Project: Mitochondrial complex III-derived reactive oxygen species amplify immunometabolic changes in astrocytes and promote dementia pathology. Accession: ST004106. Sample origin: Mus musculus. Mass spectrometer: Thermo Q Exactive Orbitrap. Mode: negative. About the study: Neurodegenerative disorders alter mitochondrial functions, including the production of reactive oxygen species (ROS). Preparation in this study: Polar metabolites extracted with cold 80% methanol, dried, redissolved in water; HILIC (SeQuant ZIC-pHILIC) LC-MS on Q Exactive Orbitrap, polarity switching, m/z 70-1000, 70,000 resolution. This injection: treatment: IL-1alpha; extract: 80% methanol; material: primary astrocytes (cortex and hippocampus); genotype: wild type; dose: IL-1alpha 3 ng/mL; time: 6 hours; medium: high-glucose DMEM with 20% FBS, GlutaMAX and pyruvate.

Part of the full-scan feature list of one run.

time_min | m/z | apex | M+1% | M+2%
0.35 | 106.041 | 2.5e6 | - | -
0.42 | 83.025 | 3.3e6 | - | -
0.42 | 109.041 | 2.4e6 | 5 | -
0.42 | 136.051 | 1.1e6 | - | -
0.44 | 132.057 | 2.6e6 | 8 | 2
0.44 | 107.036 | 1.6e6 | - | -
0.44 | 120.057 | 1.4e6 | 6 | -
0.44 | 123.056 | 1.3e6 | - | -
0.44 | 121.052 | 1.3e6 | - | -
0.44 | 145.052 | 1.3e6 | - | -
0.44 | 148.051 | 1.2e6 | 7 | -
0.44 | 163.062 | 1.2e6 | - | -
0.44 | 150.067 | 1.1e6 | 8 | -
0.44 | 133.052 | 1.0e6 | 6 | 28
0.44 | 118.041 | 1.0e6 | 6 | -
0.44 | 134.036 | 9.2e5 | 8 | -
0.44 | 171.067 | 9.1e5 | - | -
0.44 | 147.067 | 8.8e5 | - | -
0.44 | 130.041 | 8.7e5 | - | -
0.44 | 134.072 | 7.9e5 | - | -
0.44 | 159.067 | 7.9e5 | - | -
0.44 | 175.062 | 7.8e5 | - | -
0.44 | 157.052 | 7.6e5 | - | -
0.44 | 122.036 | 7.5e5 | - | -
0.44 | 177.078 | 7.3e5 | 8 | -
0.44 | 138.067 | 7.3e5 | - | -
0.44 | 173.083 | 6.5e5 | - | -
0.44 | 162.067 | 6.5e5 | - | -
0.44 | 108.057 | 6.3e5 | - | -
0.44 | 146.072 | 6.1e5 | - | -
0.44 | 186.078 | 6.1e5 | - | -
0.77 | 141.017 | 1.4e6 | - | -
0.84 | 141.017 | 1.4e6 | - | -
0.92 | 135.020 | 6.9e5 | 7 | -
0.96 | 132.057 | 2.7e6 | 7 | -
0.96 | 107.036 | 1.7e6 | - | -
0.96 | 91.030 | 1.5e6 | - | -
0.96 | 121.052 | 1.4e6 | 5 | -
0.96 | 120.057 | 1.3e6 | - | -
0.96 | 145.052 | 1.2e6 | 7 | 9
0.96 | 148.051 | 1.2e6 | 9 | -
0.96 | 136.051 | 1.2e6 | 6 | -
0.96 | 150.067 | 1.1e6 | 7 | -
0.96 | 163.062 | 1.1e6 | 8 | -
0.96 | 133.052 | 1.0e6 | - | -
0.96 | 134.036 | 9.5e5 | - | -
0.96 | 134.072 | 9.1e5 | - | -
0.96 | 147.067 | 8.8e5 | - | -
0.96 | 171.067 | 8.2e5 | - | -
0.96 | 159.067 | 8.0e5 | 8 | -
0.96 | 173.083 | 7.5e5 | - | -
0.96 | 177.078 | 7.5e5 | 9 | -
0.96 | 157.052 | 7.3e5 | - | -
0.96 | 175.062 | 7.2e5 | - | -
0.96 | 138.067 | 7.1e5 | - | -
0.96 | 162.067 | 6.2e5 | - | -
0.96 | 108.057 | 6.1e5 | - | -
0.96 | 135.067 | 6.1e5 | - | -
1.03 | 85.004 | 9.2e5 | - | -
1.31 | 106.041 | 1.8e7 | 5 | -
1.31 | 132.057 | 7.2e6 | 7 | 4
1.31 | 109.041 | 6.9e6 | 5 | -
1.31 | 107.036 | 6.2e6 | - | -
1.31 | 124.051 | 5.8e6 | 5 | 4
1.31 | 83.025 | 5.1e6 | 3 | -
1.31 | 121.052 | 4.2e6 | 6 | -
1.31 | 145.052 | 4.0e6 | 6 | 7
1.31 | 148.052 | 3.9e6 | 9 | -
1.31 | 120.057 | 3.8e6 | 6 | 6
1.31 | 163.062 | 3.7e6 | 7 | 8
1.31 | 136.051 | 3.2e6 | 8 | -
1.31 | 150.067 | 3.1e6 | 8 | -
1.31 | 133.052 | 2.9e6 | 9 | 25
1.31 | 123.056 | 2.9e6 | 7 | 10
1.31 | 134.036 | 2.8e6 | 6 | -
1.31 | 171.067 | 2.6e6 | 12 | -
1.31 | 147.067 | 2.6e6 | 7 | 8
1.31 | 175.062 | 2.6e6 | 8 | -
1.31 | 91.030 | 2.6e6 | 5 | -
1.31 | 159.067 | 2.4e6 | 8 | -
1.31 | 134.072 | 2.3e6 | 5 | -
1.31 | 118.041 | 2.3e6 | 5 | -
1.31 | 173.083 | 2.3e6 | 9 | -
1.31 | 177.078 | 2.2e6 | 8 | -
1.31 | 157.052 | 2.1e6 | 8 | -
1.31 | 122.036 | 2.1e6 | 5 | -
1.31 | 105.046 | 2.1e6 | 4 | 42
1.31 | 97.041 | 1.9e6 | 5 | -
1.31 | 162.067 | 1.9e6 | - | -
1.31 | 135.068 | 1.9e6 | - | -
1.31 | 130.041 | 1.8e6 | 9 | -
1.31 | 82.041 | 1.8e6 | - | -
1.31 | 189.078 | 1.8e6 | 10 | -
1.31 | 108.057 | 1.8e6 | - | -
1.31 | 186.078 | 1.7e6 | - | -
1.31 | 138.067 | 1.7e6 | - | -
1.31 | 146.072 | 1.7e6 | - | -
1.31 | 202.073 | 1.6e6 | - | -
1.31 | 200.094 | 1.5e6 | - | -
1.31 | 160.063 | 1.5e6 | - | -
1.31 | 131.036 | 1.5e6 | - | -
1.31 | 225.089 | 1.4e6 | - | -
1.31 | 172.063 | 1.3e6 | - | -
1.31 | 144.057 | 1.3e6 | - | -
1.31 | 198.078 | 1.2e6 | - | -
1.31 | 149.047 | 1.1e6 | - | -
1.31 | 213.089 | 1.1e6 | - | -
1.31 | 95.025 | 1.1e6 | - | -
1.31 | 92.025 | 1.1e6 | - | -
1.31 | 121.041 | 1.1e6 | - | -
1.31 | 216.089 | 1.1e6 | - | -
1.31 | 187.062 | 1.0e6 | - | -
1.31 | 161.047 | 1.0e6 | - | -
1.31 | 215.105 | 1.0e6 | - | -
1.31 | 205.073 | 9.8e5 | - | -
1.31 | 184.063 | 9.7e5 | - | -
1.31 | 174.078 | 9.5e5 | - | -
1.31 | 190.073 | 9.4e5 | - | -
1.31 | 204.089 | 9.2e5 | - | -
1.31 | 81.046 | 9.1e5 | - | -
1.31 | 110.036 | 8.9e5 | - | -
1.31 | 166.062 | 8.6e5 | - | -
1.31 | 107.025 | 8.6e5 | - | -
1.31 | 185.083 | 8.5e5 | - | -
1.31 | 161.083 | 8.3e5 | - | -
1.31 | 180.078 | 8.2e5 | - | -
1.31 | 201.089 | 8.1e5 | - | -
1.31 | 201.078 | 8.0e5 | - | -
1.31 | 139.051 | 8.0e5 | - | -
1.31 | 214.073 | 7.9e5 | - | -
1.31 | 162.078 | 7.9e5 | - | -
1.31 | 193.073 | 7.8e5 | - | -
1.31 | 178.062 | 7.7e5 | - | -
1.31 | 160.051 | 7.6e5 | - | -
1.31 | 212.094 | 7.6e5 | - | -
1.31 | 127.051 | 7.6e5 | - | -
1.31 | 148.063 | 7.6e5 | - | -
1.31 | 192.089 | 7.5e5 | - | -
1.31 | 228.089 | 7.4e5 | - | -
1.31 | 154.062 | 7.4e5 | - | -
1.31 | 191.094 | 7.3e5 | - | -
1.31 | 199.074 | 7.3e5 | - | -
1.31 | 179.057 | 7.3e5 | - | -
1.31 | 230.104 | 7.2e5 | - | -
1.31 | 217.084 | 7.2e5 | - | -
1.31 | 164.094 | 7.0e5 | - | -
1.31 | 164.083 | 6.9e5 | - | -
1.31 | 165.078 | 6.8e5 | - | -
1.31 | 203.094 | 6.6e5 | - | -
1.31 | 133.041 | 6.5e5 | - | -
1.31 | 254.116 | 6.5e5 | - | -
1.31 | 123.068 | 6.4e5 | - | -
1.31 | 152.046 | 6.4e5 | - | -
1.31 | 125.035 | 6.4e5 | - | -
1.31 | 174.067 | 6.4e5 | - | -
1.31 | 243.100 | 6.4e5 | - | -
1.31 | 151.062 | 6.1e5 | - | -
1.31 | 149.083 | 6.1e5 | - | -
1.47 | 155.002 | 6.2e5 | 2 | -
1.49 | 141.017 | 1.8e6 | - | -
1.56 | 132.057 | 9.6e5 | - | -
1.62 | 141.017 | 1.8e6 | - | -
1.73 | 141.017 | 1.9e6 | - | -
1.73 | 473.282 | 8.0e5 | 32 | 5
1.83 | 818.591 | 1.1e6 | 50 | 12
1.83 | 866.591 | 1.0e6 | 51 | -
1.83 | 840.575 | 1.0e6 | - | -
1.83 | 790.562 | 8.3e5 | 50 | -
1.85 | 141.017 | 1.9e6 | - | -
1.85 | 128.035 | 1.9e6 | - | -
1.85 | 331.264 | 1.1e6 | 24 | -
1.85 | 273.127 | 9.6e5 | 26 | -
1.85 | 155.002 | 6.6e5 | - | -
1.87 | 283.264 | 7.4e6 | 20 | 2
1.87 | 303.233 | 5.8e6 | 21 | -
1.87 | 327.233 | 2.1e6 | 23 | 2
1.87 | 395.243 | 1.6e6 | 24 | 4
1.87 | 329.248 | 1.3e6 | 24 | -
1.87 | 265.148 | 9.0e5 | 13 | -
1.87 | 305.248 | 8.6e5 | 25 | -
1.95 | 281.248 | 4.4e6 | 20 | 3
1.97 | 255.233 | 1.1e7 | 17 | 1
1.97 | 279.233 | 1.1e6 | 22 | 3
2.03 | 106.041 | 3.4e6 | - | -
2.03 | 128.035 | 1.7e6 | - | -
2.03 | 253.217 | 1.4e6 | 18 | -
2.05 | 227.201 | 1.2e6 | 16 | -
2.05 | 239.129 | 6.5e5 | 14 | -
2.16 | 199.170 | 1.2e6 | 13 | -
2.22 | 107.036 | 2.7e6 | - | -
2.22 | 145.052 | 2.7e6 | - | -
2.22 | 171.067 | 1.7e6 | - | -
2.22 | 136.051 | 1.7e6 | - | -
2.22 | 157.052 | 1.5e6 | - | -
2.22 | 131.036 | 1.1e6 | - | -
2.22 | 186.078 | 1.0e6 | - | -
2.22 | 172.063 | 7.6e5 | - | -
2.22 | 225.089 | 7.3e5 | - | -
2.26 | 83.025 | 2.2e6 | 3 | -
2.32 | 132.057 | 6.0e6 | 7 | 2
2.32 | 124.052 | 5.3e6 | 5 | 3
2.32 | 107.036 | 3.9e6 | - | -
2.32 | 145.052 | 3.2e6 | 7 | 7
2.32 | 120.057 | 3.1e6 | 6 | 5
2.32 | 148.052 | 2.9e6 | 6 | -
2.32 | 121.052 | 2.9e6 | 5 | -
2.32 | 163.062 | 2.6e6 | 7 | 6
2.32 | 109.041 | 2.4e6 | 4 | -
2.32 | 123.056 | 2.3e6 | 6 | 12
2.32 | 150.067 | 2.3e6 | 6 | -
2.32 | 133.052 | 2.3e6 | 6 | 28
2.32 | 134.036 | 2.2e6 | 5 | -
2.32 | 147.068 | 2.1e6 | - | -
2.32 | 171.067 | 2.1e6 | 8 | -
2.32 | 118.041 | 2.0e6 | 6 | -
2.32 | 157.052 | 1.8e6 | - | -
2.32 | 130.041 | 1.8e6 | - | -
2.32 | 175.062 | 1.8e6 | - | -
2.32 | 159.067 | 1.8e6 | - | -
2.32 | 177.078 | 1.6e6 | 7 | -
2.32 | 173.083 | 1.6e6 | - | -
2.32 | 135.068 | 1.6e6 | - | -
2.32 | 134.072 | 1.5e6 | 7 | -
2.32 | 122.036 | 1.5e6 | - | -
2.32 | 105.046 | 1.4e6 | - | -
2.32 | 108.057 | 1.4e6 | - | -
2.32 | 146.072 | 1.4e6 | - | -
2.32 | 138.067 | 1.4e6 | - | -
2.32 | 162.067 | 1.3e6 | - | -
2.32 | 131.036 | 1.3e6 | - | -
2.32 | 186.078 | 1.2e6 | - | -
2.32 | 189.078 | 1.1e6 | - | -
2.32 | 144.057 | 1.1e6 | - | -
2.32 | 200.094 | 1.1e6 | - | -
2.32 | 91.030 | 1.1e6 | - | -
2.32 | 172.063 | 9.9e5 | - | -
2.32 | 202.073 | 9.8e5 | - | -
2.32 | 225.089 | 9.0e5 | - | -
2.32 | 107.044 | 8.6e5 | 12 | -
2.32 | 149.047 | 8.5e5 | - | -
2.32 | 133.041 | 8.4e5 | - | -
2.32 | 160.063 | 8.0e5 | - | -
2.32 | 198.078 | 8.0e5 | - | -
2.32 | 121.041 | 7.9e5 | - | -
2.32 | 161.083 | 7.8e5 | - | -
2.32 | 213.089 | 7.6e5 | - | -
2.32 | 174.078 | 7.2e5 | - | -
2.32 | 82.041 | 7.1e5 | - | -
2.32 | 215.105 | 7.1e5 | - | -
2.32 | 161.047 | 6.8e5 | - | -
2.32 | 162.078 | 6.7e5 | - | -
2.32 | 216.089 | 6.6e5 | - | -
2.32 | 185.083 | 6.4e5 | - | -
2.32 | 184.063 | 6.3e5 | - | -
2.32 | 107.025 | 6.3e5 | - | -
2.32 | 123.068 | 6.2e5 | - | -
2.41 | 141.017 | 1.8e6 | - | -
2.47 | 141.017 | 2.5e6 | - | -
2.47 | 132.057 | 2.1e6 | 8 | -
2.47 | 163.062 | 1.1e6 | - | -
2.47 | 148.051 | 1.1e6 | - | -
2.47 | 107.036 | 1.1e6 | - | -
2.47 | 157.123 | 1.1e6 | 10 | -
2.47 | 121.052 | 1.0e6 | - | -
2.47 | 145.052 | 9.8e5 | - | -
2.47 | 133.052 | 9.3e5 | - | -
2.47 | 171.067 | 8.6e5 | - | -
2.47 | 554.346 | 7.7e5 | 30 | -
2.47 | 159.067 | 7.3e5 | - | -
2.47 | 175.062 | 7.0e5 | - | -
2.47 | 147.067 | 6.9e5 | - | -
2.47 | 173.083 | 6.4e5 | - | -
2.47 | 157.052 | 6.1e5 | - | -
2.65 | 187.007 | 1.2e6 | 8 | 4
2.65 | 143.108 | 6.4e5 | 9 | -
2.89 | 141.017 | 2.5e6 | - | -
2.91 | 242.176 | 6.1e5 | 14 | -
2.98 | 129.056 | 6.9e5 | - | -
3.06 | 141.017 | 2.8e6 | - | -
3.17 | 112.986 | 2.3e7 | 2 | 1
3.21 | 141.017 | 2.7e6 | - | -
3.39 | 129.056 | 1.9e6 | 7 | -
3.45 | 141.017 | 2.8e6 | - | -
4.18 | 168.066 | 3.7e6 | 9 | 1
4.46 | 353.049 | 7.3e6 | 22 | 4
4.72 | 111.020 | 8.7e5 | 5 | -
5.28 | 178.051 | 1.6e6 | 9 | -
5.54 | 119.035 | 2.4e6 | - | -
5.74 | 112.052 | 2.3e6 | 4 | -
6.28 | 132.057 | 3.0e6 | - | -
6.28 | 107.036 | 2.5e6 | - | -
6.28 | 148.052 | 1.5e6 | - | -
6.28 | 106.041 | 1.3e6 | - | -
6.28 | 145.052 | 1.2e6 | - | -
6.28 | 171.067 | 1.1e6 | - | -
6.28 | 150.067 | 1.1e6 | - | -
6.28 | 159.067 | 1.1e6 | - | -
6.28 | 133.052 | 9.5e5 | - | -
6.28 | 136.052 | 8.9e5 | - | -
6.28 | 131.036 | 8.8e5 | - | -
6.28 | 120.057 | 8.5e5 | - | -
6.28 | 112.986 | 8.2e5 | - | -
6.28 | 123.056 | 7.4e5 | - | -
6.28 | 173.083 | 6.8e5 | - | -
6.28 | 157.052 | 6.5e5 | - | -
6.28 | 134.036 | 6.3e5 | - | -
6.34 | 135.031 | 1.5e6 | 5 | -
6.64 | 192.033 | 6.3e6 | 7 | 4
6.64 | 246.074 | 6.1e5 | - | -
6.68 | 107.036 | 1.7e6 | - | -
6.68 | 109.041 | 1.7e6 | - | -
6.68 | 136.051 | 9.8e5 | - | -
6.68 | 112.985 | 7.8e5 | - | -
6.68 | 82.041 | 7.3e5 | - | -
6.70 | 179.035 | 1.5e6 | 10 | -
6.72 | 164.071 | 4.3e7 | 10 | -
6.72 | 306.083 | 1.4e6 | 20 | 13
6.72 | 147.045 | 7.5e5 | 10 | -
6.80 | 107.036 | 1.4e6 | - | -
6.80 | 121.052 | 1.1e6 | - | -
6.82 | 87.009 | 8.0e6 | - | -
6.82 | 132.057 | 1.8e6 | 7 | -
6.82 | 148.051 | 7.6e5 | - | -
6.82 | 106.041 | 7.1e5 | 6 | -
6.82 | 159.067 | 6.6e5 | - | -
6.82 | 171.067 | 6.5e5 | 9 | -
6.88 | 87.009 | 9.8e6 | 3 | 1
6.88 | 119.035 | 2.5e6 | - | -
6.96 | 130.087 | 7.4e7 | 7 | -
6.96 | 112.999 | 6.4e5 | - | -
7.00 | 132.012 | 1.1e6 | 4 | 6
7.04 | 87.009 | 5.1e6 | - | -
7.15 | 218.103 | 8.6e6 | 10 | 1
7.31 | 272.099 | 1.6e6 | 16 | 14
7.31 | 212.090 | 9.3e5 | 9 | -
7.33 | 155.002 | 6.5e5 | - | -
7.39 | 112.999 | 6.1e5 | - | -
7.47 | 166.018 | 1.3e6 | 5 | 4
7.47 | 190.018 | 6.8e5 | 7 | 5
7.56 | 155.002 | 6.5e5 | - | -
7.68 | 203.082 | 6.2e6 | 12 | 1
7.71 | 155.002 | 6.5e5 | - | -
7.75 | 148.044 | 8.3e6 | 6 | 5
7.75 | 290.055 | 7.7e5 | - | -
7.77 | 230.046 | 6.6e5 | 8 | 5
7.79 | 89.024 | 2.5e6 | - | -
7.83 | 155.002 | 6.6e5 | - | -
7.89 | 243.062 | 7.9e5 | 9 | -
7.98 | 89.024 | 7.9e7 | 0 | -
8.00 | 187.042 | 1.1e7 | 7 | 1
8.00 | 186.045 | 2.7e6 | 7 | 26
8.00 | 261.046 | 8.0e5 | 14 | 14
8.00 | 171.027 | 7.8e5 | 6 | -
8.02 | 90.028 | 2.8e6 | 1 | 1
8.02 | 231.036 | 2.0e6 | 12 | 13
8.02 | 171.015 | 6.5e5 | 5 | 14
8.04 | 89.024 | 8.2e7 | 0 | 1
8.08 | 130.087 | 1.8e6 | - | -
8.14 | 155.002 | 6.9e5 | - | -
8.20 | 89.024 | 3.4e7 | - | -
8.23 | 198.075 | 7.2e5 | 8 | -
8.27 | 155.002 | 7.6e5 | - | -
8.29 | 258.083 | 1.2e6 | 15 | 14
8.31 | 116.072 | 2.7e7 | 0 | -
8.31 | 89.024 | 2.3e7 | - | -
8.31 | 117.075 | 1.5e6 | 2 | -
8.39 | 114.056 | 2.9e6 | 7 | -
8.41 | 151.026 | 1.4e6 | - | -
8.49 | 128.035 | 8.2e6 | 6 | 1
8.49 | 151.061 | 9.2e5 | 6 | -
8.52 | 146.966 | 1.5e6 | - | -
8.58 | 151.026 | 3.6e6 | 6 | -
8.58 | 343.037 | 9.8e5 | 31 | 25
8.70 | 155.002 | 7.8e5 | - | -
8.70 | 187.010 | 7.5e5 | 2 | 15
8.79 | 155.002 | 8.0e5 | - | -
8.85 | 143.035 | 6.6e5 | - | -
8.89 | 161.045 | 1.2e6 | 7 | 7
8.89 | 155.002 | 8.1e5 | - | -
8.93 | 201.025 | 1.7e7 | 11 | 14
8.93 | 367.105 | 1.2e7 | 13 | 3
8.93 | 179.056 | 6.7e6 | 8 | 1
8.93 | 222.134 | 5.1e6 | 10 | 1
8.93 | 366.108 | 3.3e6 | - | -
8.93 | 113.024 | 1.6e6 | 6 | -
8.93 | 360.130 | 1.5e6 | 17 | -
8.93 | 143.035 | 9.8e5 | 8 | -
8.93 | 343.187 | 8.9e5 | 19 | -
8.93 | 326.109 | 8.1e5 | 14 | -
8.93 | 87.009 | 6.8e5 | - | -
8.95 | 180.066 | 1.5e7 | - | -
8.95 | 89.024 | 6.6e6 | - | -
8.95 | 146.046 | 4.1e6 | 6 | -
8.95 | 161.045 | 1.3e6 | 7 | 9
8.95 | 322.078 | 6.8e5 | - | -
8.95 | 112.999 | 6.8e5 | - | -
8.95 | 262.069 | 6.5e5 | 12 | -
8.97 | 242.051 | 2.7e6 | 7 | 2
8.99 | 215.033 | 8.6e6 | 7 | 32
9.03 | 155.002 | 8.0e5 | - | -
